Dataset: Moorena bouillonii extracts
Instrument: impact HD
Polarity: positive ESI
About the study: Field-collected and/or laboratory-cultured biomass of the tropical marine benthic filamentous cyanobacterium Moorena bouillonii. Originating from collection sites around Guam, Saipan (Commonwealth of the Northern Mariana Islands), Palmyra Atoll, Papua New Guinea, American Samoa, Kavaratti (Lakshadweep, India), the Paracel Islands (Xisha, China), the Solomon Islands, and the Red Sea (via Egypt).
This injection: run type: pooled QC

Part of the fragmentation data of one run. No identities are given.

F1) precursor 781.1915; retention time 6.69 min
ProductMz	Int.
781.1924	999
357.0603	213
355.0631	150
356.0601	141
299.0501	111
300.0536	103
301.0483	94
361.0151	94
284.9969	70
360.0199	67

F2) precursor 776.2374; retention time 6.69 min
ProductMz	Int.
355.0607	999
299.0508	531
284.9962	356
371.0916	352
359.0192	316
356.0620	277
429.0815	265
223.0457	226
357.0584	204
360.0226	164

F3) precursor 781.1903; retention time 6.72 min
ProductMz	Int.
781.1904	999
355.0606	203
356.0632	190
357.0601	170
299.0505	138
223.0469	117
361.0164	110
301.0480	104
359.0174	103
300.0528	77

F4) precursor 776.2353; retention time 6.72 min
ProductMz	Int.
355.0608	999
299.0498	492
359.0194	439
356.0631	387
284.9957	300
223.0455	297
371.0932	282
429.0843	198
357.0578	169
281.0374	163

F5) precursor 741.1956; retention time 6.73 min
ProductMz	Int.
299.0499	999
359.0213	633
239.0780	366
149.0223	364
167.0325	351
281.0365	232
415.0335	228
341.0066	201
360.0153	186
344.9668	182

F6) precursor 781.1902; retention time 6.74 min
ProductMz	Int.
781.1902	999
355.0609	179
357.0577	177
356.0614	175
299.0504	112
223.0474	100
361.0187	75
358.0640	63
359.0193	63
284.9982	62

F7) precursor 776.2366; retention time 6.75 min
ProductMz	Int.
355.0607	999
299.0494	619
359.0210	496
356.0627	455
223.0472	344
371.0933	339
429.0796	235
284.9973	220
357.0602	201
281.0378	155

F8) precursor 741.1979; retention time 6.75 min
ProductMz	Int.
299.0497	999
359.0221	460
167.0339	315
300.0518	284
281.0396	234
239.0811	234
415.0298	193
301.0471	181
149.0184	159
738.7852	150

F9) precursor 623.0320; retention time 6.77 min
ProductMz	Int.
623.0315	999
540.0041	860
477.9854	362
558.0150	293
475.9896	190
393.9633	190
455.9836	177
415.9666	130
413.9699	125
541.0059	90

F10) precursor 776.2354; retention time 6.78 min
ProductMz	Int.
355.0604	999
299.0492	395
359.0192	367
356.0624	362
284.9982	357
223.0475	292
371.0932	244
429.0829	242
373.0823	151
225.0273	146

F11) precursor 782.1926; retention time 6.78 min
ProductMz	Int.
782.1913	999
357.0593	104
358.0598	81
355.0649	76
299.0510	74
356.0635	69
300.0506	64
301.0486	52
223.0468	46
372.0907	43

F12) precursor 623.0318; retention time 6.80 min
ProductMz	Int.
540.0038	999
623.0317	999
477.9850	379
558.0151	318
475.9890	228
393.9636	218
455.9825	205
413.9707	141
415.9663	124
331.9438	116

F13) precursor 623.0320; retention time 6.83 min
ProductMz	Int.
623.0315	999
540.0042	987
477.9849	383
558.0154	289
393.9634	230
455.9831	210
475.9898	208
413.9707	144
331.9435	132
415.9668	126

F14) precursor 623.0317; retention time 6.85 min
ProductMz	Int.
623.0319	999
540.0038	886
477.9854	353
558.0157	301
475.9892	223
393.9635	200
455.9828	177
415.9662	137
413.9702	134
541.0066	106

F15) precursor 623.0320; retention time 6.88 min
ProductMz	Int.
623.0316	999
540.0041	938
477.9852	358
558.0151	317
393.9629	216
475.9902	202
455.9823	190
413.9715	141
415.9659	138
331.9434	120

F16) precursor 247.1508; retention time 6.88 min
ProductMz	Int.
124.0605	999
148.0629	299
125.0649	111
165.0900	50
107.0332	46
83.0290	43

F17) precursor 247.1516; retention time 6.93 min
ProductMz	Int.
124.0601	999
148.0636	188
125.0624	126
107.0319	99
149.0671	47
165.0946	34

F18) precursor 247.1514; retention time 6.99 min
ProductMz	Int.
124.0610	999
148.0638	301
165.0923	101
107.0335	90
125.0595	48
189.0927	40
149.0661	35
83.0295	33

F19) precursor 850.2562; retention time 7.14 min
ProductMz	Int.
355.0600	999
299.0501	342
359.0203	329
356.0595	319
371.0926	274
429.0840	225
284.9963	219
223.0479	198
357.0596	175
445.1181	142

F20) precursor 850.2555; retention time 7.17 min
ProductMz	Int.
355.0609	999
371.0938	401
299.0497	337
356.0617	337
359.0182	321
429.0834	274
357.0591	237
284.9985	191
223.0458	177
281.0367	146

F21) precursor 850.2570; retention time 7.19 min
ProductMz	Int.
355.0612	999
356.0621	365
371.0922	343
299.0499	340
359.0191	332
429.0824	256
223.0457	242
357.0595	204
284.9964	169
372.0936	125

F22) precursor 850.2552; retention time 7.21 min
ProductMz	Int.
355.0613	999
299.0499	367
359.0203	358
371.0934	355
356.0622	310
429.0829	292
223.0469	254
357.0587	189
284.9964	167
372.0932	145

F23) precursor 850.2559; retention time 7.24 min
ProductMz	Int.
355.0614	999
359.0207	365
371.0929	356
356.0617	339
299.0503	313
223.0463	284
357.0591	222
429.0823	220
284.9972	178
372.0939	117

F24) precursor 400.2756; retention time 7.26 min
ProductMz	Int.
400.2744	999
399.3036	102
399.2716	54

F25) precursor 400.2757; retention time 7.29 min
ProductMz	Int.
400.2762	999
206.0951	40
398.2721	27

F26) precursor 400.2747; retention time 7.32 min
ProductMz	Int.
400.2755	999
399.3003	123
399.2678	47

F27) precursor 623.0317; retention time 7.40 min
ProductMz	Int.
623.0312	999
540.0045	917
477.9851	319
558.0143	298
393.9636	212
475.9902	188
455.9824	166
413.9705	134
415.9653	127
331.9432	115

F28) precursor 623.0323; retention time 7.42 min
ProductMz	Int.
623.0325	999
540.0037	901
477.9852	348
558.0151	259
475.9896	204
393.9635	188
455.9834	180
413.9706	135
415.9655	125
541.0063	102

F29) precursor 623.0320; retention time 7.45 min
ProductMz	Int.
623.0313	999
540.0035	958
477.9857	372
558.0147	306
393.9634	232
475.9901	226
455.9831	202
415.9657	137
413.9707	131
541.0047	113

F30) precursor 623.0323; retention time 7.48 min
ProductMz	Int.
623.0317	999
540.0048	928
477.9858	380
558.0155	312
393.9640	199
475.9896	194
455.9824	164
415.9658	140
413.9701	120
541.0078	116

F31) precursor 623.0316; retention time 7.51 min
ProductMz	Int.
623.0318	999
540.0038	872
477.9854	318
558.0149	277
393.9636	213
475.9902	204
455.9826	196
413.9705	132
331.9433	116
415.9659	115

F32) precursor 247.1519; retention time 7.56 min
ProductMz	Int.
124.0607	999
148.0632	190
165.0913	104
125.0638	64
107.0316	57
83.0288	32
206.1232	23
80.9153	21

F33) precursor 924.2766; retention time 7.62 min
ProductMz	Int.
355.0608	999
371.0938	499
429.0820	380
359.0182	341
299.0496	326
356.0603	296
372.0930	200
357.0605	180
445.1170	156
430.0843	146

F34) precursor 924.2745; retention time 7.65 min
ProductMz	Int.
355.0612	999
371.0939	459
359.0198	424
429.0824	388
356.0619	326
299.0509	271
223.0464	184
357.0597	182
445.1155	181
372.0941	173

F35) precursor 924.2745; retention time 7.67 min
ProductMz	Int.
355.0604	999
371.0925	431
359.0205	429
429.0827	382
356.0631	259
299.0492	243
357.0590	239
284.9969	196
223.0472	166
372.0953	166

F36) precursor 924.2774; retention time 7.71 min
ProductMz	Int.
355.0616	999
371.0912	340
429.0847	337
299.0492	337
356.0608	335
359.0202	222
357.0589	167
284.9994	147
223.0470	134
445.1146	124

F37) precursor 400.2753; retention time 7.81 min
ProductMz	Int.
400.2753	999
158.9422	35
90.9457	27

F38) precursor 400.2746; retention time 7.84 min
ProductMz	Int.
400.2754	999
398.2554	34

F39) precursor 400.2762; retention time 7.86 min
ProductMz	Int.
400.2755	999
398.2539	25
206.0964	24

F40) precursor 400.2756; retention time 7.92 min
ProductMz	Int.
400.2762	999
206.0967	41
184.8706	21

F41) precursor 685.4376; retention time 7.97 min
ProductMz	Int.
685.4371	999

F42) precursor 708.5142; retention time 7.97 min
ProductMz	Int.
551.3268	999
495.2642	798
607.3910	719
663.4553	565
608.3943	366
552.3301	353
496.2661	266
664.4590	198
439.1964	146
609.3989	84

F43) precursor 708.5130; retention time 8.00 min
ProductMz	Int.
551.3268	999
495.2632	957
607.3898	845
663.4529	659
552.3314	388
608.3942	373
664.4575	311
439.1983	210
496.2651	207
609.3903	69

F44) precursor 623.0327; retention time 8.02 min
ProductMz	Int.
623.0330	999
540.0037	888
477.9848	329
558.0148	265
475.9883	219
393.9636	185
455.9832	141
415.9665	123
413.9707	119
331.9453	107

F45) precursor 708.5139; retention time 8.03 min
ProductMz	Int.
551.3251	999
607.3921	870
495.2651	753
663.4538	606
608.3973	350
664.4555	326
552.3283	269
496.2642	240
439.1980	131
609.4009	131

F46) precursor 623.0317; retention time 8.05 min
ProductMz	Int.
540.0029	999
623.0323	996
477.9855	385
558.0159	351
393.9637	278
475.9899	247
455.9825	184
415.9650	155
413.9714	148
541.0069	126

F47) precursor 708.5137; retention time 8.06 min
ProductMz	Int.
607.3912	999
551.3258	932
495.2634	748
663.4519	670
608.3945	544
552.3314	350
664.4599	262
439.1973	167
496.2668	164
609.4047	75

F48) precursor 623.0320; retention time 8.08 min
ProductMz	Int.
540.0036	999
623.0313	988
477.9862	426
558.0149	363
393.9641	215
475.9900	206
455.9815	203
415.9652	158
413.9696	145
331.9428	131

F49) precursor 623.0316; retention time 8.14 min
ProductMz	Int.
623.0316	999
540.0035	809
477.9845	339
558.0146	265
475.9898	177
455.9842	152
393.9644	132
413.9709	98
415.9647	98
331.9438	87

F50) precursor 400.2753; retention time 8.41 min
ProductMz	Int.
400.2761	999
206.0958	51
158.9420	34
90.9456	29
226.9335	26

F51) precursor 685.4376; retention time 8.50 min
ProductMz	Int.
685.4370	999
226.9345	47

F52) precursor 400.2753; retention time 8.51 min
ProductMz	Int.
400.2757	999
90.9462	49
158.9399	39

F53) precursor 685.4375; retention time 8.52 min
ProductMz	Int.
685.4384	999
137.0348	50

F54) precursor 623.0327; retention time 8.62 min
ProductMz	Int.
623.0306	999
540.0034	863
477.9849	357
558.0143	288
455.9844	182
475.9894	168
393.9630	165
413.9697	152
415.9646	115
331.9418	111

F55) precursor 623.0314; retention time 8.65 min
ProductMz	Int.
623.0305	999
540.0036	743
477.9838	332
558.0146	217
475.9898	173
455.9819	171
393.9620	156
413.9723	105
541.0089	96
415.9639	87

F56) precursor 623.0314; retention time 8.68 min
ProductMz	Int.
623.0316	999
540.0034	788
477.9853	380
558.0156	316
393.9631	181
475.9873	175
455.9816	140
415.9659	126
541.0071	117
331.9430	110

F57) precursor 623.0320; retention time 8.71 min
ProductMz	Int.
623.0309	999
540.0029	810
477.9865	305
558.0154	263
475.9884	211
393.9644	202
455.9821	143
415.9704	129
541.0045	118
413.9735	91

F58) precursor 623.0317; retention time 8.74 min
ProductMz	Int.
623.0322	999
540.0040	855
477.9844	330
558.0148	313
475.9897	243
393.9614	182
455.9818	130
415.9664	114
413.9706	112
331.9432	112

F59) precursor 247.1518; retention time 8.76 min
ProductMz	Int.
124.0609	999
148.0630	223
107.0320	106
125.0628	58
189.0942	54
165.0902	54
83.0293	24

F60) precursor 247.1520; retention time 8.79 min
ProductMz	Int.
124.0604	999
148.0636	290
165.0898	144
125.0639	63
107.0307	58
83.0285	46
149.0610	25

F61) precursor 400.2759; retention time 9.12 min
ProductMz	Int.
400.2753	999
226.9334	41
90.9456	32
206.0970	28
158.9412	26
179.0822	24

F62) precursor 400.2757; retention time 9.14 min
ProductMz	Int.
400.2760	999
158.9390	70
209.0553	34

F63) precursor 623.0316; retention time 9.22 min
ProductMz	Int.
623.0318	999
540.0037	968
477.9854	369
558.0137	320
393.9634	213
455.9838	187
475.9894	177
415.9654	139
413.9706	139
331.9425	136

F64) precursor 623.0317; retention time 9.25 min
ProductMz	Int.
623.0321	999
540.0040	915
477.9850	385
558.0145	320
393.9643	213
475.9897	202
455.9822	192
413.9698	147
415.9676	133
331.9434	126

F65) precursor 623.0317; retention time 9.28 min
ProductMz	Int.
623.0309	999
540.0040	906
477.9849	328
558.0149	300
475.9900	231
455.9825	200
393.9640	190
331.9449	116
413.9692	115
415.9646	110

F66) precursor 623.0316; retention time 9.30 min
ProductMz	Int.
540.0045	999
623.0314	995
477.9862	394
558.0153	331
393.9637	279
475.9901	239
455.9827	225
413.9711	152
415.9670	145
331.9440	137

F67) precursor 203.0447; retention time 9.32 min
ProductMz	Int.
203.0449	999
188.0224	200
159.0691	149
163.0078	69
170.0635	43
155.0366	41
189.0145	40

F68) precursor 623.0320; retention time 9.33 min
ProductMz	Int.
623.0318	999
540.0035	915
477.9846	333
558.0145	266
393.9641	195
475.9889	184
455.9825	178
413.9711	135
415.9668	122
331.9439	121

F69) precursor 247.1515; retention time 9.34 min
ProductMz	Int.
124.0605	999
148.0638	269
165.0925	105
107.0304	75
125.0625	67
83.0283	24
149.0664	23

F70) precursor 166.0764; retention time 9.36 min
ProductMz	Int.
124.0604	999
83.0296	118
148.0642	104
125.0564	97
107.0310	92
123.0669	69
120.0532	36
111.0658	32
123.0491	28
79.0234	27

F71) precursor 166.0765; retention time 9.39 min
ProductMz	Int.
124.0605	999
83.0287	186
123.0648	140
125.0655	99
107.0315	96
148.0645	83
125.0433	57
166.0753	34
66.0019	30

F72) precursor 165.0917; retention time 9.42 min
ProductMz	Int.
124.0611	999
123.0638	277
107.0310	148
83.0281	140
148.0614	112
163.0798	111
149.0481	110
125.0540	103
95.0314	100
149.0681	82

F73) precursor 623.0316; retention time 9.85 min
ProductMz	Int.
623.0317	999
540.0042	897
477.9857	347
558.0151	299
393.9639	232
475.9885	197
455.9828	186
413.9704	141
415.9659	127
331.9445	116

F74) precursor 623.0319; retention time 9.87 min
ProductMz	Int.
623.0321	999
540.0036	873
477.9857	355
558.0150	287
393.9637	202
475.9897	196
455.9825	179
413.9706	132
415.9654	118
331.9442	104

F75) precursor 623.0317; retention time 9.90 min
ProductMz	Int.
623.0309	999
540.0038	881
477.9853	337
558.0154	287
475.9892	197
393.9638	196
455.9827	190
413.9702	142
415.9663	125
331.9430	109

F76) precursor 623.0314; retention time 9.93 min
ProductMz	Int.
623.0318	999
540.0039	917
477.9852	357
558.0156	315
393.9635	217
475.9898	205
455.9824	194
413.9697	132
415.9673	124
331.9437	108

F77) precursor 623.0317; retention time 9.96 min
ProductMz	Int.
623.0316	999
540.0041	919
477.9848	350
558.0150	297
475.9897	224
393.9635	218
455.9832	187
413.9701	129
415.9660	123
331.9438	111
